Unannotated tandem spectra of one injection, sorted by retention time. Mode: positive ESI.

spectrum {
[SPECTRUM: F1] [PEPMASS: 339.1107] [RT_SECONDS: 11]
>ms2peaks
pk 105.033 14.8
pk 163.079 9.2
pk 197.009 3.2
pk 199.000 3.2
pk 258.962 13.7
pk 260.965 4.3
pk 270.923 4.1
pk 272.890 3.9
pk 276.949 3.4
pk 276.971 6.6
pk 290.899 5.9
pk 308.910 12.1
pk 312.926 3.8
pk 314.887 3.8
pk 320.887 3.2
pk 329.891 3.3
pk 337.106 100.0
pk 339.108 5.3
}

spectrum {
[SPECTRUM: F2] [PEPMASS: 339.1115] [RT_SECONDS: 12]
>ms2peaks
pk 105.034 12.2
pk 163.076 3.1
pk 181.049 4.7
pk 199.001 4.1
pk 233.969 3.6
pk 252.912 3.5
pk 258.936 4.1
pk 258.963 17.7
pk 269.915 3.3
pk 272.892 4.1
pk 290.898 7.4
pk 295.916 4.8
pk 299.904 6.6
pk 308.911 11.8
pk 337.106 100.0
}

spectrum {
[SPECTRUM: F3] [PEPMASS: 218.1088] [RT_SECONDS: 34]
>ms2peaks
pk 93.073 16.7
pk 95.059 24.2
pk 105.034 100.0
pk 115.005 26.3
pk 116.106 20.6
pk 123.024 23.3
pk 133.016 19.0
pk 149.013 18.3
pk 156.140 47.5
pk 160.995 21.8
pk 161.013 30.9
pk 163.028 17.8
pk 179.005 34.4
pk 197.013 71.7
pk 198.998 19.9
pk 200.994 16.9
pk 215.024 95.3
pk 218.109 53.4
}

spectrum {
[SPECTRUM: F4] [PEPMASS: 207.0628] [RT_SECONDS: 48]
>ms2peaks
pk 84.960 23.4
pk 98.986 16.2
pk 115.056 24.7
pk 117.058 32.7
pk 118.065 100.0
pk 130.066 21.1
pk 132.082 41.4
pk 142.066 37.2
pk 143.073 42.6
pk 144.080 38.3
pk 146.061 81.6
pk 147.063 14.7
pk 156.976 16.3
pk 159.092 15.5
pk 170.061 22.9
pk 174.986 62.1
pk 184.968 16.6
pk 188.072 15.9
}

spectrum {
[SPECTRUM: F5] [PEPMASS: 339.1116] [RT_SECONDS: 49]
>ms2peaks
pk 105.035 11.6
pk 157.085 22.0
pk 163.077 9.3
pk 181.045 4.9
pk 189.046 5.5
pk 193.046 4.8
pk 203.025 6.2
pk 203.060 8.7
pk 205.993 5.3
pk 207.061 8.3
pk 219.054 7.1
pk 239.020 7.2
pk 245.033 11.0
pk 257.035 7.6
pk 258.965 12.1
pk 275.048 6.7
pk 337.105 100.0
pk 339.107 6.9
}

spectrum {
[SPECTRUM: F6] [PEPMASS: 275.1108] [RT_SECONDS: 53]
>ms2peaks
pk 161.051 9.1
pk 171.035 7.5
pk 187.028 10.0
pk 189.049 11.5
pk 198.931 16.0
pk 201.041 6.5
pk 205.038 26.6
pk 207.057 13.0
pk 215.025 8.4
pk 216.942 14.6
pk 217.074 11.6
pk 231.056 5.3
pk 234.952 100.0
pk 235.953 9.7
pk 236.950 5.9
pk 252.962 26.6
pk 259.117 18.0
pk 275.112 43.2
}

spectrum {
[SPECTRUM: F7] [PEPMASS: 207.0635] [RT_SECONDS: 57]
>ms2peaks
pk 84.959 9.3
pk 91.055 9.4
pk 115.055 21.4
pk 117.061 13.0
pk 118.046 16.0
pk 118.065 100.0
pk 130.066 14.0
pk 132.083 28.6
pk 142.065 18.2
pk 143.074 39.8
pk 144.081 34.2
pk 146.060 71.4
pk 159.093 17.6
pk 170.061 13.2
pk 174.986 30.5
pk 188.070 9.8
pk 191.063 9.7
pk 199.064 9.2
}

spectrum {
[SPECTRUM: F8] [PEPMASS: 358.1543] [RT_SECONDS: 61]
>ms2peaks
pk 105.034 3.0
pk 159.033 3.5
pk 163.074 2.5
pk 173.049 3.6
pk 181.054 9.6
pk 183.098 4.5
pk 199.064 40.9
pk 200.068 4.2
pk 215.059 4.2
pk 217.076 100.0
pk 218.078 7.5
pk 227.060 7.7
pk 233.067 2.6
pk 234.952 6.7
pk 235.085 23.5
pk 236.087 3.4
pk 245.071 41.4
pk 263.082 18.8
}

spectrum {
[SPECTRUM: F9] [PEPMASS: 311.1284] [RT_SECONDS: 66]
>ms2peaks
pk 84.959 24.3
pk 105.033 22.1
pk 114.091 10.8
pk 139.040 7.8
pk 149.059 40.1
pk 170.050 23.9
pk 188.060 30.6
pk 197.079 6.8
pk 198.044 25.8
pk 206.070 37.1
pk 215.021 8.0
pk 216.055 100.0
pk 217.070 12.3
pk 234.066 84.5
pk 235.067 7.9
pk 247.048 7.3
pk 293.031 10.4
pk 294.918 7.0
}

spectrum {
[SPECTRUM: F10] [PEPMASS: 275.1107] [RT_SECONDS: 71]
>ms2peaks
pk 84.960 4.7
pk 159.030 3.6
pk 177.036 5.0
pk 189.040 3.9
pk 191.023 3.5
pk 198.933 7.2
pk 199.062 3.5
pk 203.058 4.8
pk 216.941 13.5
pk 217.072 3.6
pk 217.941 3.6
pk 234.953 100.0
pk 235.954 11.6
pk 236.950 6.4
pk 252.964 30.2
pk 253.964 3.7
pk 259.115 9.4
pk 275.110 21.1
}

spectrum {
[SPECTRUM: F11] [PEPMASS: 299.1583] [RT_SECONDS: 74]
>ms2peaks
pk 174.985 8.5
pk 185.049 14.9
pk 203.062 17.0
pk 215.019 9.0
pk 219.149 14.8
pk 227.021 8.9
pk 229.036 24.3
pk 233.129 9.4
pk 237.160 16.8
pk 247.050 20.2
pk 251.143 31.4
pk 253.152 8.8
pk 266.953 10.3
pk 269.152 9.9
pk 281.150 100.0
pk 282.153 9.9
pk 297.127 9.3
pk 299.160 58.5
}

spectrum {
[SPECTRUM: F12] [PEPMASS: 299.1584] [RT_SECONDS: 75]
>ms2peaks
pk 174.987 17.1
pk 183.100 11.5
pk 203.059 17.4
pk 211.027 12.9
pk 219.148 22.1
pk 221.071 14.1
pk 223.145 13.0
pk 227.017 12.9
pk 229.040 32.7
pk 233.128 16.0
pk 235.147 19.9
pk 247.052 18.1
pk 248.944 13.9
pk 251.139 39.7
pk 263.140 20.0
pk 281.150 100.0
pk 297.134 23.8
pk 299.158 75.2
}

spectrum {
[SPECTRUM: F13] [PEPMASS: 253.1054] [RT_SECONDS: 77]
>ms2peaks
pk 105.033 5.5
pk 123.044 4.4
pk 139.039 7.0
pk 157.018 5.0
pk 167.038 6.0
pk 185.050 9.4
pk 198.928 7.1
pk 199.034 4.7
pk 203.059 18.7
pk 211.026 4.5
pk 215.022 5.1
pk 216.942 13.9
pk 227.023 7.6
pk 229.037 9.8
pk 234.953 100.0
pk 235.952 11.5
pk 236.948 8.3
pk 247.050 9.7
}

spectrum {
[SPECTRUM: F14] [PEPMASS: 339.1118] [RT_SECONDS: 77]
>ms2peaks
pk 105.033 10.7
pk 163.075 9.3
pk 179.068 4.9
pk 181.083 17.8
pk 183.100 29.1
pk 185.049 5.0
pk 198.996 7.3
pk 203.060 11.2
pk 217.074 4.9
pk 221.071 5.9
pk 225.110 12.9
pk 229.039 6.3
pk 245.035 4.7
pk 247.045 4.6
pk 258.961 5.7
pk 290.901 5.3
pk 308.908 4.7
pk 337.107 100.0
}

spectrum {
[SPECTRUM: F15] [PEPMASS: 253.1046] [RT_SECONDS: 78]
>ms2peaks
pk 105.033 5.7
pk 139.039 7.2
pk 149.028 4.5
pk 151.036 4.8
pk 174.985 4.6
pk 185.049 9.7
pk 198.932 9.2
pk 203.060 20.5
pk 211.031 6.8
pk 215.024 6.2
pk 216.941 29.0
pk 221.072 8.4
pk 227.022 6.6
pk 229.039 13.1
pk 234.952 100.0
pk 235.952 9.1
pk 236.951 7.4
pk 247.048 9.5
}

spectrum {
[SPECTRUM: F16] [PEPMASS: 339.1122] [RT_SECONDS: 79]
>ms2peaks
pk 105.034 9.4
pk 139.038 6.5
pk 179.068 4.4
pk 181.083 8.3
pk 183.100 10.9
pk 184.171 7.6
pk 203.061 5.2
pk 215.057 5.9
pk 225.111 8.6
pk 227.026 4.4
pk 229.043 5.3
pk 247.049 4.6
pk 258.964 8.6
pk 276.974 5.1
pk 279.135 4.0
pk 308.906 5.6
pk 337.105 100.0
pk 339.112 6.9
}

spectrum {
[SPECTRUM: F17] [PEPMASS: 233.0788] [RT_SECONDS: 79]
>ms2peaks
pk 84.959 35.4
pk 91.055 36.3
pk 102.055 31.2
pk 105.033 44.0
pk 105.046 40.8
pk 118.063 28.9
pk 157.023 36.3
pk 179.003 40.5
pk 181.052 28.9
pk 194.949 28.3
pk 197.017 31.0
pk 198.930 61.3
pk 215.023 100.0
pk 216.093 54.8
pk 216.940 70.2
pk 217.071 43.5
pk 230.930 35.4
pk 233.081 36.0
}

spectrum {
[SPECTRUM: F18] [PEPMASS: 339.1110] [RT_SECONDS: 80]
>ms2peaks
pk 105.031 5.4
pk 123.043 3.8
pk 139.039 5.4
pk 163.075 4.4
pk 179.004 4.4
pk 181.085 14.6
pk 183.100 15.7
pk 201.044 4.9
pk 203.062 5.2
pk 215.022 5.3
pk 223.093 5.6
pk 225.108 6.0
pk 229.041 6.3
pk 258.961 11.5
pk 276.974 5.4
pk 290.894 4.1
pk 337.105 100.0
pk 339.110 3.8
}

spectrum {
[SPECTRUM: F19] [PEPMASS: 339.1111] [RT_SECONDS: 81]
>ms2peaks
pk 105.033 10.5
pk 139.039 4.2
pk 163.075 8.9
pk 181.084 7.5
pk 183.102 11.5
pk 184.169 4.2
pk 198.995 4.2
pk 215.021 8.1
pk 215.058 4.2
pk 217.076 4.4
pk 223.093 5.9
pk 225.107 8.8
pk 229.037 4.6
pk 258.964 12.0
pk 259.965 4.5
pk 276.976 4.5
pk 313.929 4.6
pk 337.106 100.0
}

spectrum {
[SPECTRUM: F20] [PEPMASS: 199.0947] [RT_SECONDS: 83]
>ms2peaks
pk 71.050 5.2
pk 78.998 6.4
pk 84.960 9.5
pk 98.977 5.4
pk 105.033 7.3
pk 105.046 6.1
pk 120.955 11.8
pk 125.004 11.6
pk 138.962 9.5
pk 140.959 11.7
pk 156.975 28.2
pk 158.972 15.7
pk 174.984 100.0
pk 175.983 8.4
pk 176.981 55.0
pk 192.987 10.4
pk 194.992 37.1
pk 197.014 8.0
}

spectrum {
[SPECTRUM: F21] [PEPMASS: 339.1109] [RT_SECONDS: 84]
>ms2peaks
pk 105.032 7.3
pk 133.101 4.4
pk 139.038 6.2
pk 163.073 5.6
pk 181.083 7.9
pk 183.100 13.8
pk 184.171 4.0
pk 203.059 5.8
pk 217.008 5.0
pk 223.091 3.8
pk 225.110 9.3
pk 257.071 5.2
pk 258.965 8.5
pk 276.974 6.0
pk 308.905 5.3
pk 312.927 4.3
pk 337.105 100.0
pk 339.115 6.9
}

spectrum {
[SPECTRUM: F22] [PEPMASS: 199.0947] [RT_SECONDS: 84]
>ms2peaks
pk 84.961 10.7
pk 97.063 6.0
pk 105.034 9.9
pk 106.991 8.5
pk 122.948 6.0
pk 125.001 9.7
pk 138.964 11.1
pk 140.957 6.2
pk 155.003 6.2
pk 156.974 34.6
pk 158.970 17.5
pk 174.983 100.0
pk 175.985 8.8
pk 176.981 72.5
pk 178.982 6.0
pk 179.001 5.9
pk 192.989 6.3
pk 194.993 23.2
}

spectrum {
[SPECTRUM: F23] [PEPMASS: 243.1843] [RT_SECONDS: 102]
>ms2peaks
pk 81.070 15.2
pk 84.081 25.0
pk 84.959 5.2
pk 95.085 5.5
pk 102.091 100.0
pk 103.094 7.6
pk 105.036 5.3
pk 123.117 29.5
pk 128.107 12.5
pk 145.019 3.7
pk 173.050 3.7
pk 181.053 4.2
pk 197.014 4.8
pk 199.054 3.3
pk 215.059 4.5
pk 217.074 4.8
pk 219.053 3.5
pk 234.952 4.4
}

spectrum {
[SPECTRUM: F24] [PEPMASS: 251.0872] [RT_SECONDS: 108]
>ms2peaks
pk 98.975 4.1
pk 105.038 4.5
pk 141.055 4.4
pk 179.000 4.4
pk 187.030 3.5
pk 191.063 3.5
pk 197.009 5.4
pk 198.930 10.8
pk 199.031 3.0
pk 215.023 7.5
pk 216.941 8.5
pk 219.022 3.5
pk 221.071 3.4
pk 234.953 100.0
pk 235.957 6.5
pk 236.952 4.2
}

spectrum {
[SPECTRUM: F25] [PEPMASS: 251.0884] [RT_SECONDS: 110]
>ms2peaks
pk 105.037 5.2
pk 135.008 4.4
pk 163.029 4.6
pk 169.052 4.0
pk 174.986 7.8
pk 178.998 3.5
pk 181.050 6.7
pk 184.004 3.9
pk 184.968 4.7
pk 197.015 13.4
pk 198.933 16.4
pk 199.026 5.3
pk 202.017 3.3
pk 215.022 5.2
pk 216.939 16.4
pk 234.952 100.0
pk 235.956 5.0
}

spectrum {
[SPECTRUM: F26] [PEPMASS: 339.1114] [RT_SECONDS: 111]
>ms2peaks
pk 105.033 16.1
pk 163.077 8.1
pk 169.049 4.6
pk 171.101 4.1
pk 198.999 6.7
pk 199.026 6.1
pk 233.967 4.0
pk 235.055 5.0
pk 258.964 7.3
pk 259.048 4.9
pk 261.031 9.4
pk 277.036 4.0
pk 281.024 4.9
pk 305.037 6.2
pk 308.908 5.3
pk 323.039 5.5
pk 337.106 100.0
pk 339.107 4.0
}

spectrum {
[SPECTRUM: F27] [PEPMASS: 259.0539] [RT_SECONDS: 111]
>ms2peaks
pk 84.960 15.8
pk 105.035 13.5
pk 116.987 8.1
pk 181.019 13.2
pk 198.932 16.5
pk 198.996 9.5
pk 199.027 37.1
pk 215.025 9.8
pk 215.058 10.1
pk 216.942 17.1
pk 217.038 48.0
pk 234.953 100.0
pk 235.052 21.9
pk 235.953 9.1
pk 236.949 16.5
pk 248.942 18.4
pk 252.960 38.1
pk 259.050 11.7
}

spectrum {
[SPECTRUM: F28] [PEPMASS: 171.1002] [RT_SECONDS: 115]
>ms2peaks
pk 68.997 15.0
pk 81.032 4.9
pk 84.960 11.7
pk 88.954 5.2
pk 98.035 5.5
pk 106.991 3.6
pk 108.020 4.5
pk 111.008 100.0
pk 111.043 3.8
pk 112.013 5.9
pk 114.091 7.8
pk 115.007 4.3
pk 124.018 5.2
pk 126.031 27.6
pk 134.940 6.9
pk 137.032 3.7
pk 141.055 26.8
pk 152.953 3.9
}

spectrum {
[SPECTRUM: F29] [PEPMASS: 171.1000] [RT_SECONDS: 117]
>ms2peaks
pk 68.998 25.3
pk 81.036 7.4
pk 84.960 12.9
pk 97.029 5.1
pk 108.022 4.9
pk 110.978 6.4
pk 111.008 100.0
pk 112.012 9.2
pk 126.030 21.2
pk 127.037 5.9
pk 134.943 6.7
pk 141.056 43.1
pk 152.953 6.2
}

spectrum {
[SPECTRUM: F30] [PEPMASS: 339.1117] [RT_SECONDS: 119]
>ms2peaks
pk 105.034 6.9
pk 137.061 6.6
pk 147.031 4.0
pk 163.077 4.4
pk 181.049 4.4
pk 189.050 4.3
pk 198.994 5.5
pk 199.029 4.7
pk 203.057 5.0
pk 217.006 4.0
pk 217.037 7.8
pk 221.076 6.1
pk 235.047 5.0
pk 257.035 4.5
pk 258.964 14.8
pk 305.032 4.9
pk 308.910 6.6
pk 337.106 100.0
}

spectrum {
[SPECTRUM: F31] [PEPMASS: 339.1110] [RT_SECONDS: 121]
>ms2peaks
pk 105.033 10.7
pk 137.060 6.3
pk 153.057 4.1
pk 163.078 3.7
pk 174.984 3.0
pk 199.026 5.0
pk 201.044 5.3
pk 203.062 2.8
pk 217.011 3.3
pk 217.041 9.7
pk 221.068 4.6
pk 235.052 6.6
pk 258.965 14.5
pk 263.031 2.9
pk 305.060 3.1
pk 308.906 2.9
pk 323.159 3.9
pk 337.107 100.0
}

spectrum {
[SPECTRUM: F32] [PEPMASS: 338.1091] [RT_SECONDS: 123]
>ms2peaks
pk 105.032 12.3
pk 137.058 17.4
pk 153.055 14.9
pk 185.082 18.2
pk 197.014 15.3
pk 199.030 16.0
pk 215.024 22.4
pk 217.038 15.8
pk 249.048 11.1
pk 258.966 43.4
pk 276.908 18.8
pk 285.063 12.4
pk 294.917 40.1
pk 296.921 12.8
pk 305.054 14.0
pk 308.908 12.7
pk 312.931 51.2
pk 338.110 100.0
}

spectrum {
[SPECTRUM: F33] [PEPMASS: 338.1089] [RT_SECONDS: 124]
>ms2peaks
pk 137.061 21.5
pk 153.055 19.5
pk 182.994 12.2
pk 185.080 18.5
pk 198.996 27.8
pk 215.024 36.4
pk 217.038 20.4
pk 235.045 15.5
pk 258.964 44.5
pk 276.905 14.9
pk 276.974 18.2
pk 294.920 65.1
pk 296.918 15.1
pk 305.055 13.9
pk 308.906 12.9
pk 312.931 44.6
pk 314.925 16.5
pk 338.108 100.0
}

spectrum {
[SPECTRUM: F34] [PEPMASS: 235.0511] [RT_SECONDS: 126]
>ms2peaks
pk 98.975 81.3
pk 105.034 34.6
pk 109.028 42.2
pk 110.975 64.9
pk 125.024 71.5
pk 128.984 94.4
pk 141.055 39.7
pk 146.998 85.4
pk 153.018 82.9
pk 153.059 45.7
pk 155.070 43.7
pk 168.043 97.7
pk 169.051 78.0
pk 183.064 59.9
pk 185.081 51.5
pk 198.929 52.0
pk 216.941 100.0
pk 219.077 50.0
}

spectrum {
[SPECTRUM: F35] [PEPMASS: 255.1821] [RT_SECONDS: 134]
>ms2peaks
pk 70.066 12.5
pk 98.989 4.8
pk 105.035 5.3
pk 128.985 4.3
pk 153.056 7.8
pk 158.927 4.2
pk 169.052 4.4
pk 174.985 5.6
pk 183.066 6.8
pk 185.079 5.4
pk 198.930 6.8
pk 215.023 5.1
pk 216.940 18.5
pk 230.933 5.4
pk 234.952 100.0
pk 235.953 9.3
pk 236.953 9.3
pk 252.962 27.1
}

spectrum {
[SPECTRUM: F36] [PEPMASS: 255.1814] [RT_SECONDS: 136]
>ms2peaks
pk 70.066 18.4
pk 98.984 7.2
pk 105.035 8.3
pk 110.979 6.9
pk 151.041 5.8
pk 153.019 7.5
pk 154.061 5.5
pk 169.050 5.1
pk 174.983 5.6
pk 183.067 5.7
pk 185.081 9.8
pk 198.931 12.7
pk 207.117 6.2
pk 216.942 11.9
pk 234.951 100.0
pk 235.952 16.2
pk 236.953 10.0
pk 252.962 45.5
}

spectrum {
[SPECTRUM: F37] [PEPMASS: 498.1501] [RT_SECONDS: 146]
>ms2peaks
pk 153.055 15.3
pk 154.059 6.3
pk 170.058 9.3
pk 185.081 100.0
pk 186.086 8.4
pk 194.058 6.1
pk 197.084 6.3
pk 209.081 9.3
pk 227.092 5.1
pk 251.127 14.6
pk 259.067 6.4
pk 263.093 4.7
pk 281.140 6.7
pk 283.153 14.3
pk 317.084 15.5
pk 337.105 8.4
pk 403.090 5.4
pk 471.112 5.7
}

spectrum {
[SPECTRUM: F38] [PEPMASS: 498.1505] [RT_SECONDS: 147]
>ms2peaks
pk 133.050 6.1
pk 153.054 18.6
pk 154.063 7.3
pk 170.058 7.5
pk 185.081 100.0
pk 186.084 14.0
pk 197.081 6.1
pk 209.082 11.0
pk 227.092 7.7
pk 251.126 15.9
pk 259.067 8.3
pk 268.071 10.3
pk 281.103 6.5
pk 281.136 6.5
pk 283.149 7.9
pk 317.084 11.6
pk 337.105 7.7
pk 403.094 6.7
}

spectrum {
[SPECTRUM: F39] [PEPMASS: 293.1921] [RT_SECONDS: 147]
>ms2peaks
pk 81.070 11.6
pk 84.080 19.5
pk 99.045 12.1
pk 102.092 52.0
pk 105.034 15.1
pk 123.118 43.0
pk 143.095 27.4
pk 145.050 87.5
pk 153.055 14.0
pk 156.103 16.7
pk 185.083 17.8
pk 197.014 12.4
pk 202.107 100.0
pk 203.108 13.3
pk 215.023 16.9
pk 233.966 14.8
pk 245.148 27.1
pk 258.964 21.8
}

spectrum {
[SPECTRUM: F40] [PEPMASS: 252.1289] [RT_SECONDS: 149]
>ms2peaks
pk 81.070 8.1
pk 102.092 13.0
pk 107.062 8.2
pk 108.067 8.8
pk 116.106 19.6
pk 121.074 10.7
pk 123.114 7.3
pk 135.091 6.4
pk 191.155 35.4
pk 216.939 19.8
pk 219.055 6.8
pk 219.149 45.1
pk 234.153 7.4
pk 234.950 100.0
pk 235.949 17.9
pk 237.160 58.2
pk 238.165 6.3
pk 252.129 38.8
}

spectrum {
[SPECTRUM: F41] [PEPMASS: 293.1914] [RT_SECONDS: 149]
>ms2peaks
pk 84.082 11.3
pk 101.023 8.0
pk 102.091 37.1
pk 123.117 28.1
pk 125.060 9.2
pk 143.095 17.3
pk 145.051 64.0
pk 153.054 12.1
pk 162.077 10.5
pk 185.083 11.0
pk 193.054 8.3
pk 197.012 12.6
pk 202.108 100.0
pk 203.112 12.5
pk 215.024 8.1
pk 228.122 8.4
pk 245.154 9.4
pk 258.963 11.3
}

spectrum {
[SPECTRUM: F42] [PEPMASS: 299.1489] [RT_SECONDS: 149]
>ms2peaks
pk 98.976 48.4
pk 110.975 23.7
pk 116.987 19.1
pk 124.992 14.6
pk 125.061 17.7
pk 128.986 21.0
pk 146.997 15.2
pk 153.056 60.2
pk 154.062 26.8
pk 158.997 24.2
pk 169.050 29.0
pk 170.058 30.2
pk 177.009 17.4
pk 185.082 100.0
pk 237.029 17.1
pk 259.053 20.5
pk 281.144 17.7
pk 299.148 34.2
}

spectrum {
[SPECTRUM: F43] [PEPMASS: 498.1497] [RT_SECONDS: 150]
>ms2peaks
pk 153.055 18.0
pk 154.062 6.6
pk 185.081 100.0
pk 186.084 10.9
pk 197.081 5.2
pk 209.080 6.3
pk 219.018 4.8
pk 227.091 4.8
pk 237.030 4.8
pk 251.126 10.9
pk 259.066 8.4
pk 268.072 11.5
pk 283.152 6.3
pk 301.064 5.6
pk 313.059 4.7
pk 317.086 11.3
pk 403.089 8.7
pk 471.109 5.7
}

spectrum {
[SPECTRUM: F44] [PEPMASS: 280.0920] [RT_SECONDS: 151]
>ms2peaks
pk 92.049 31.4
pk 98.975 4.8
pk 108.044 59.1
pk 109.048 4.9
pk 110.060 5.3
pk 122.071 8.0
pk 124.087 100.0
pk 125.090 9.6
pk 153.055 6.7
pk 154.062 5.4
pk 156.012 51.7
pk 157.015 5.7
pk 185.080 8.1
pk 186.034 13.9
pk 204.044 62.4
pk 205.048 6.7
pk 213.114 18.3
pk 265.156 5.7
}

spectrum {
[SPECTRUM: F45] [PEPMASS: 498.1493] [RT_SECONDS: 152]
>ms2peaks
pk 153.055 24.2
pk 154.061 8.2
pk 170.057 7.8
pk 185.081 100.0
pk 186.084 11.5
pk 197.081 6.7
pk 209.082 10.5
pk 227.091 5.8
pk 251.126 15.6
pk 259.066 7.4
pk 261.063 5.5
pk 272.185 6.5
pk 281.141 6.9
pk 283.152 16.7
pk 301.071 9.3
pk 317.085 15.5
pk 403.091 6.3
pk 471.113 7.6
}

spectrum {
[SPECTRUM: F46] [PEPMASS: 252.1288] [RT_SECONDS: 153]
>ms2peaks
pk 81.069 23.3
pk 84.080 29.1
pk 98.976 21.5
pk 102.090 73.4
pk 107.051 10.9
pk 116.107 100.0
pk 123.116 53.4
pk 137.061 9.4
pk 146.062 10.6
pk 151.008 10.0
pk 198.933 13.3
pk 215.028 9.0
pk 216.940 17.3
pk 217.075 12.6
pk 234.142 11.2
pk 234.951 97.2
pk 237.045 11.7
pk 252.130 49.3
}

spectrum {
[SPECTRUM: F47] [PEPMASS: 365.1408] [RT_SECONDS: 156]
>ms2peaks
pk 198.054 2.4
pk 207.057 4.0
pk 217.076 4.4
pk 225.043 2.8
pk 229.067 2.2
pk 243.051 3.3
pk 251.081 3.7
pk 261.064 4.4
pk 279.091 2.5
pk 289.029 2.2
pk 289.097 2.2
pk 303.114 2.2
pk 305.157 31.4
pk 306.162 5.5
pk 335.046 5.4
pk 347.167 9.9
pk 353.060 7.9
pk 363.162 100.0
}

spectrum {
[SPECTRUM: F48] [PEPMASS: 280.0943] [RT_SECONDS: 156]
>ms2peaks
pk 92.049 35.8
pk 93.054 4.4
pk 95.060 4.0
pk 108.044 61.4
pk 109.048 5.1
pk 110.060 5.7
pk 122.071 7.7
pk 123.078 3.9
pk 124.087 100.0
pk 125.072 4.4
pk 125.089 7.9
pk 156.012 44.4
pk 157.014 4.4
pk 186.033 13.1
pk 204.044 55.7
pk 205.046 5.7
pk 213.114 19.3
pk 214.116 3.3
}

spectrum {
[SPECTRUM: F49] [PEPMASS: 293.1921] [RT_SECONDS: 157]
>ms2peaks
pk 81.070 12.7
pk 84.081 12.4
pk 95.085 4.1
pk 99.045 4.1
pk 101.023 5.1
pk 102.091 60.4
pk 123.117 35.2
pk 124.119 3.3
pk 128.107 6.8
pk 145.050 61.0
pk 146.052 4.9
pk 193.140 8.8
pk 202.108 100.0
pk 203.112 6.5
pk 217.075 3.4
pk 228.123 6.4
pk 258.966 3.6
pk 291.127 3.2
}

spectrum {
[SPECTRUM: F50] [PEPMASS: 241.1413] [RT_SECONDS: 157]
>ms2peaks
pk 81.071 11.4
pk 105.067 10.0
pk 123.080 13.6
pk 126.055 78.3
pk 129.023 9.9
pk 145.048 12.6
pk 153.019 9.7
pk 171.034 20.4
pk 181.053 24.9
pk 189.042 14.1
pk 197.012 10.2
pk 197.047 13.3
pk 199.065 41.2
pk 215.058 16.5
pk 217.075 82.5
pk 225.043 16.7
pk 233.067 11.4
pk 241.141 100.0
}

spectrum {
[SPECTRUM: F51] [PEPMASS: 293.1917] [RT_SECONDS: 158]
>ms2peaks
pk 81.070 15.6
pk 84.080 13.4
pk 95.086 5.3
pk 99.044 8.3
pk 101.024 7.4
pk 102.091 75.3
pk 103.093 4.2
pk 123.117 40.5
pk 124.120 4.7
pk 128.106 7.8
pk 145.050 66.6
pk 146.054 4.8
pk 193.139 9.2
pk 202.108 100.0
pk 203.110 10.5
pk 217.073 3.0
pk 228.123 7.6
pk 291.131 3.3
}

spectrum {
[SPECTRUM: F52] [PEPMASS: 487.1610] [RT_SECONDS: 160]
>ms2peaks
pk 209.078 34.7
pk 210.082 4.2
pk 225.045 2.5
pk 226.023 2.5
pk 241.139 3.6
pk 243.056 3.7
pk 261.065 8.4
pk 267.121 3.6
pk 279.078 2.0
pk 301.073 100.0
pk 302.076 15.5
pk 303.070 6.3
pk 485.203 2.6
}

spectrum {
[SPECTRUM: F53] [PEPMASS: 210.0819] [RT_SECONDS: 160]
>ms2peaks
pk 84.959 10.4
pk 95.083 6.5
pk 105.035 14.7
pk 105.067 9.2
pk 109.074 6.5
pk 138.964 8.9
pk 149.059 12.0
pk 151.063 100.0
pk 152.067 10.9
pk 154.074 17.8
pk 156.975 11.0
pk 158.990 9.8
pk 164.071 9.5
pk 174.985 52.3
pk 176.981 7.0
pk 184.969 17.2
pk 195.091 6.6
pk 208.134 60.5
}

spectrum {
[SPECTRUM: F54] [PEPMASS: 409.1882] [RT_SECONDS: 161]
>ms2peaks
pk 123.079 2.2
pk 147.117 2.8
pk 151.077 1.9
pk 177.007 1.8
pk 203.052 6.0
pk 209.081 2.5
pk 217.075 3.3
pk 229.122 2.5
pk 243.054 4.9
pk 261.064 6.3
pk 285.066 2.0
pk 323.116 2.1
pk 347.168 2.8
pk 391.194 72.5
pk 392.197 11.4
pk 393.197 2.3
pk 407.187 26.3
pk 409.189 100.0
}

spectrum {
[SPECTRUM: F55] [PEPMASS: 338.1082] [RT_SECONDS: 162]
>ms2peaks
pk 120.080 14.1
pk 123.079 20.6
pk 137.059 18.1
pk 151.078 17.4
pk 199.057 14.1
pk 215.058 15.9
pk 217.074 40.6
pk 243.054 33.0
pk 258.965 30.3
pk 259.090 19.7
pk 261.064 33.7
pk 285.096 17.3
pk 294.920 28.0
pk 312.929 19.9
pk 323.157 14.6
pk 323.200 18.2
pk 336.184 14.4
pk 338.108 100.0
}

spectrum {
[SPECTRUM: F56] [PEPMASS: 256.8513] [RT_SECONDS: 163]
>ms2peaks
pk 79.054 3.6
pk 81.070 22.5
pk 84.081 17.8
pk 85.064 3.3
pk 95.086 7.2
pk 98.975 3.6
pk 99.044 6.2
pk 101.024 4.0
pk 102.091 100.0
pk 103.093 4.5
pk 123.117 36.3
pk 124.120 3.8
pk 128.107 8.0
pk 130.122 5.7
pk 145.049 36.8
pk 184.171 4.0
pk 202.108 35.2
pk 234.951 8.7
}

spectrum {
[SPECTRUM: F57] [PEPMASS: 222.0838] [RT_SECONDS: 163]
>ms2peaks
pk 95.059 10.4
pk 96.069 16.9
pk 98.976 24.6
pk 105.070 8.2
pk 106.065 10.4
pk 109.077 17.1
pk 116.986 11.1
pk 118.065 6.9
pk 120.080 13.0
pk 121.088 8.3
pk 131.085 6.5
pk 158.997 8.9
pk 174.986 7.3
pk 176.979 9.2
pk 179.154 28.3
pk 189.129 6.7
pk 204.140 21.2
pk 207.149 100.0
}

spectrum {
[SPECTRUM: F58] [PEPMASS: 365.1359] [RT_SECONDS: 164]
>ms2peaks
pk 70.066 6.4
pk 95.086 8.7
pk 98.975 8.2
pk 105.034 16.8
pk 123.081 8.0
pk 161.130 6.8
pk 193.100 7.1
pk 195.100 6.7
pk 202.108 7.9
pk 203.056 8.1
pk 233.072 11.1
pk 243.060 7.7
pk 243.101 9.9
pk 323.116 9.2
pk 347.170 11.4
pk 349.167 10.3
pk 363.192 12.4
pk 365.138 100.0
}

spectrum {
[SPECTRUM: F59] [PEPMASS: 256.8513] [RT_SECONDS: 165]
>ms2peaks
pk 81.070 23.6
pk 84.080 21.4
pk 85.065 4.2
pk 95.085 9.4
pk 98.976 3.3
pk 99.045 4.7
pk 101.024 6.1
pk 102.091 100.0
pk 103.093 6.1
pk 123.117 42.0
pk 124.120 3.7
pk 128.106 9.3
pk 130.124 3.7
pk 145.050 43.2
pk 202.107 34.7
pk 203.111 3.1
pk 234.952 9.9
pk 252.959 3.5
}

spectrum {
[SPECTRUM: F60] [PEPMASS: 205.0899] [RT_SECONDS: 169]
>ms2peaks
pk 84.960 17.5
pk 98.977 10.5
pk 100.992 29.0
pk 113.034 11.7
pk 119.001 41.3
pk 126.042 20.9
pk 137.011 28.1
pk 139.052 52.1
pk 145.016 44.7
pk 148.058 19.8
pk 161.011 11.0
pk 161.066 48.3
pk 163.028 100.0
pk 174.987 22.2
pk 181.038 54.4
pk 183.078 27.9
pk 189.044 26.5
pk 205.090 12.4
}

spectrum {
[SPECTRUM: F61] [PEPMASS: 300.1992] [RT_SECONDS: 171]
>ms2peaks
pk 81.070 21.3
pk 84.081 19.6
pk 85.065 11.8
pk 99.044 26.5
pk 102.091 24.5
pk 115.039 22.6
pk 116.107 11.1
pk 123.117 38.9
pk 126.055 9.3
pk 143.095 60.9
pk 145.050 76.3
pk 159.066 52.0
pk 162.076 9.7
pk 202.108 100.0
pk 203.111 10.3
pk 216.123 69.7
pk 227.139 18.8
pk 245.150 31.2
}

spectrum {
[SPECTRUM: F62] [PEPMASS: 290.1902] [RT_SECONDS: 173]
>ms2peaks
pk 81.070 21.4
pk 84.081 14.8
pk 95.086 6.4
pk 99.044 10.7
pk 101.023 7.5
pk 102.091 65.4
pk 123.117 45.8
pk 128.071 4.6
pk 128.108 7.0
pk 143.094 7.7
pk 145.050 86.0
pk 162.076 5.8
pk 184.095 5.2
pk 193.139 4.6
pk 202.108 100.0
pk 203.110 14.1
pk 228.123 7.2
pk 273.159 4.9
}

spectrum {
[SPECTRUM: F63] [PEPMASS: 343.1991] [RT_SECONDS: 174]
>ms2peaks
pk 81.070 6.1
pk 84.081 3.7
pk 99.044 4.7
pk 101.022 3.2
pk 102.091 7.7
pk 105.033 8.3
pk 123.117 20.8
pk 145.050 56.4
pk 146.054 3.3
pk 162.077 5.3
pk 163.076 10.5
pk 181.050 6.5
pk 186.149 13.8
pk 202.107 100.0
pk 203.111 9.8
pk 228.122 4.7
pk 243.147 5.3
pk 341.198 7.6
}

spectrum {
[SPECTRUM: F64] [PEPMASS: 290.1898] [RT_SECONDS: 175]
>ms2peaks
pk 81.070 20.5
pk 84.080 13.5
pk 95.084 6.8
pk 99.043 12.9
pk 101.024 8.1
pk 102.091 47.9
pk 123.117 41.9
pk 124.121 5.7
pk 128.072 5.6
pk 128.107 6.6
pk 130.122 6.6
pk 145.049 83.0
pk 146.053 6.0
pk 162.075 4.7
pk 202.107 100.0
pk 203.111 12.8
pk 228.122 6.9
pk 284.185 4.3
}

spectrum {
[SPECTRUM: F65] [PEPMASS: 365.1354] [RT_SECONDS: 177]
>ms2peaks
pk 123.117 11.8
pk 137.060 17.1
pk 149.059 10.5
pk 163.073 10.3
pk 167.071 11.2
pk 202.109 32.7
pk 213.044 14.4
pk 215.026 12.2
pk 231.054 45.0
pk 246.135 13.3
pk 249.064 28.0
pk 266.095 11.4
pk 287.081 10.7
pk 305.094 13.8
pk 349.165 11.5
pk 363.146 15.4
pk 363.185 15.7
pk 365.137 100.0
}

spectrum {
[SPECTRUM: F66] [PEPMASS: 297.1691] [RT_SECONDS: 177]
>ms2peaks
pk 81.069 19.8
pk 84.081 17.6
pk 95.086 7.8
pk 99.044 21.6
pk 102.091 100.0
pk 115.039 17.5
pk 123.117 57.3
pk 128.107 11.4
pk 145.049 49.4
pk 159.065 32.1
pk 193.138 8.0
pk 202.107 86.8
pk 213.043 20.0
pk 216.123 39.1
pk 231.054 46.8
pk 249.064 27.9
pk 279.171 12.4
pk 297.173 21.8
}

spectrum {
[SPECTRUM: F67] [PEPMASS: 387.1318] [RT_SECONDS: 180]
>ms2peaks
pk 149.097 2.9
pk 175.029 2.2
pk 191.143 3.3
pk 193.038 4.1
pk 195.034 8.7
pk 209.153 2.8
pk 213.044 39.4
pk 214.047 3.5
pk 231.054 100.0
pk 232.057 8.3
pk 249.064 89.5
pk 250.068 8.2
pk 267.075 2.2
pk 385.219 2.4
pk 387.133 4.3
}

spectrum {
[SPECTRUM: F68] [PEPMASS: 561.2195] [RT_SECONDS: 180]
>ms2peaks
pk 213.043 11.0
pk 231.054 42.6
pk 232.057 4.3
pk 249.064 77.2
pk 250.068 7.0
pk 337.104 2.1
pk 387.132 100.0
pk 388.135 18.7
pk 389.141 3.9
pk 405.141 5.5
}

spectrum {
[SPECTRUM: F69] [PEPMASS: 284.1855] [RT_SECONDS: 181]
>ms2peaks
pk 81.070 11.1
pk 84.081 7.9
pk 99.044 7.7
pk 102.091 8.5
pk 123.117 24.7
pk 145.049 71.2
pk 162.076 4.3
pk 202.107 100.0
pk 203.110 9.0
pk 213.043 5.0
pk 217.074 8.5
pk 228.124 7.8
pk 231.055 14.2
pk 235.085 4.9
pk 243.147 6.5
pk 249.064 8.5
pk 265.142 13.6
pk 284.186 5.0
}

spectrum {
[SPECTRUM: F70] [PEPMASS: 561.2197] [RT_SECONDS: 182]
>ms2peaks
pk 181.049 12.9
pk 213.044 13.2
pk 231.054 63.4
pk 235.082 16.4
pk 249.065 100.0
pk 250.069 15.1
pk 267.156 14.0
pk 277.105 18.6
pk 307.150 12.3
pk 323.146 24.0
pk 325.128 13.7
pk 325.159 24.6
pk 337.104 99.9
pk 338.110 12.1
pk 387.132 54.6
pk 388.137 13.6
pk 399.167 15.3
pk 401.145 23.7
}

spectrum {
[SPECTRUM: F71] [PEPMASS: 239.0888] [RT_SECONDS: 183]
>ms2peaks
pk 81.068 5.7
pk 105.035 7.6
pk 109.075 8.1
pk 110.084 32.5
pk 123.091 11.4
pk 125.107 14.0
pk 181.052 5.8
pk 193.170 27.8
pk 199.065 21.2
pk 215.022 6.0
pk 215.059 5.8
pk 217.075 51.1
pk 220.132 6.9
pk 221.165 100.0
pk 222.166 11.4
pk 233.070 6.3
pk 235.086 21.7
pk 239.086 10.6
}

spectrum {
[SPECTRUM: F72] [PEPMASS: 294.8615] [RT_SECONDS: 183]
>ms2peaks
pk 81.070 35.6
pk 99.044 30.3
pk 123.116 47.6
pk 125.095 22.0
pk 131.001 28.6
pk 143.094 63.2
pk 145.048 100.0
pk 146.055 22.4
pk 158.996 27.5
pk 159.064 33.7
pk 202.106 99.3
pk 215.059 26.6
pk 216.123 41.5
pk 217.074 46.6
pk 235.085 47.6
pk 245.151 32.9
pk 277.147 22.1
pk 293.136 31.5
}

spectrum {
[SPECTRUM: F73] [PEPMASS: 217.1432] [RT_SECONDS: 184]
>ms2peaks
pk 81.068 32.2
pk 83.048 37.8
pk 95.086 29.6
pk 98.974 39.9
pk 105.043 30.1
pk 105.070 28.3
pk 111.042 60.1
pk 116.985 30.2
pk 131.001 95.9
pk 149.011 94.3
pk 151.045 29.5
pk 155.070 100.0
pk 167.023 48.3
pk 173.081 35.0
pk 181.054 39.3
pk 199.063 97.6
pk 215.024 60.3
pk 215.060 33.2
}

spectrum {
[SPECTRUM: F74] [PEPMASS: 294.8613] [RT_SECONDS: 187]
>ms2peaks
pk 81.070 26.7
pk 84.080 18.4
pk 95.085 9.5
pk 99.043 27.4
pk 102.091 81.2
pk 115.038 11.3
pk 123.116 63.6
pk 124.119 6.3
pk 128.106 8.6
pk 143.094 13.5
pk 145.049 74.5
pk 146.052 6.6
pk 159.065 23.4
pk 193.137 7.8
pk 202.107 100.0
pk 203.111 11.8
pk 216.123 39.9
pk 245.148 8.0
}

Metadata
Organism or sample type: Homo sapiens
MS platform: impact
Sample: method: C18 reverse phase, positive ESI, Bruker Maxis Impact; material: feces; extract: methanol-water (1:1); clinical group: healthy
Data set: SEED Grants - - Fecal
